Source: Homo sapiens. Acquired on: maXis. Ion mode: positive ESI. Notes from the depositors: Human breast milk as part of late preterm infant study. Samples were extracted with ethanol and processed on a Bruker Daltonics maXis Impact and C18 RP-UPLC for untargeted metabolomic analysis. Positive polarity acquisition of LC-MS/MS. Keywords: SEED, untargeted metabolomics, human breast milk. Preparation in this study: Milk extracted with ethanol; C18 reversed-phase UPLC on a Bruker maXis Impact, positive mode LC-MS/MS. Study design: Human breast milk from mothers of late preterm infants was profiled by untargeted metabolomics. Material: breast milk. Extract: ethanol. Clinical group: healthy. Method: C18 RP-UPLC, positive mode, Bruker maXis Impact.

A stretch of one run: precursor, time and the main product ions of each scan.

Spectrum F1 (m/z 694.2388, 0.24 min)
255.0689 7 | 264.0773 22 | 273.0819 13
336.0983 7 | 345.1042 24 | 346.1075 5
354.1086 100 | 355.1089 12 | 365.1028 7
383.1029 6

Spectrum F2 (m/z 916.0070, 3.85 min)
198.1226 5 | 226.1207 26 | 327.1679 10
328.1496 7 | 345.1782 100 | 346.1800 17
355.2376 5 | 436.2567 8 | 598.2990 5
780.4266 7

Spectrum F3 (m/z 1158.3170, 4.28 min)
199.1812 55 | 227.1762 100 | 711.4069 34
784.9429 59 | 785.4420 56 | 862.4777 48
952.5401 36 | 1143.6539 74 | 1144.6531 43
1158.3160 43

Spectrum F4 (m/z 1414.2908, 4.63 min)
183.1496 49 | 185.1660 33 | 211.1452 41
213.1607 40 | 310.2134 100 | 354.1772 31
423.2977 56 | 453.2452 29 | 552.3115 28
1414.2991 28

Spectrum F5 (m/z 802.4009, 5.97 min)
140.0699 14 | 152.0737 20 | 337.2733 61
338.2772 17 | 538.2982 13 | 556.3030 100
557.3100 33 | 558.3108 9 | 586.3193 18
604.3281 12

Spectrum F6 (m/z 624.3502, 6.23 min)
393.9718 2 | 475.9939 2 | 477.9901 4
540.0068 10 | 558.0177 4 | 622.0287 100

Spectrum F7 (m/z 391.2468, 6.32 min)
149.0265 5 | 349.1717 7 | 355.1560 6
355.1891 20 | 356.1864 6 | 367.1835 12
391.2459 100

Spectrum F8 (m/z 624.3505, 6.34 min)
475.9941 2 | 477.9900 4 | 540.0071 11
558.0159 4 | 622.0290 100

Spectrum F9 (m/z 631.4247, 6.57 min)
317.1797 23 | 318.1825 4 | 333.1697 3
333.2064 5 | 335.1900 100 | 336.1931 17
353.2008 74 | 354.2058 14 | 371.2123 4
595.4113 4

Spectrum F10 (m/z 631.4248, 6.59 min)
317.1778 25 | 318.1801 5 | 333.2047 22
334.2089 4 | 335.1902 100 | 336.1947 19
353.2014 68 | 354.2040 10 | 371.2151 4
595.4049 4

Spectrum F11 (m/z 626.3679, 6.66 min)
136.0756 10 | 154.0877 8 | 234.0554 9
339.2911 39 | 340.2913 12 | 541.0085 9
572.3350 19 | 573.3340 8 | 623.0319 100
624.0349 26

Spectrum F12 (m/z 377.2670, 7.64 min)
119.0037 3 | 131.0003 6 | 149.0124 12
167.0236 5 | 319.1969 6 | 320.1986 5
337.2053 27 | 338.2111 14 | 374.7592 5
377.2679 100

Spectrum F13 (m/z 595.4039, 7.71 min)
317.1804 94 | 318.1809 15 | 323.1963 4
335.1906 100 | 336.1929 23 | 365.1033 5
509.2841 17 | 510.2798 5 | 531.2568 5

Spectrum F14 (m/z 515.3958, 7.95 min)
112.0283 16 | 223.0493 30 | 231.1439 55
313.2065 19 | 331.2173 39 | 350.2584 100
350.7588 49 | 351.2638 17 | 387.2426 30
405.2534 15

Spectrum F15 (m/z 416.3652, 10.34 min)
150.0695 28 | 151.0755 100 | 152.0829 12
163.1129 6 | 177.0917 7 | 191.1055 24
416.3679 33

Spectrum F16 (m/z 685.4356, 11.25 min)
685.3251 3 | 685.4350 100

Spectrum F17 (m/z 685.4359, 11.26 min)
671.1147 2 | 685.4361 100
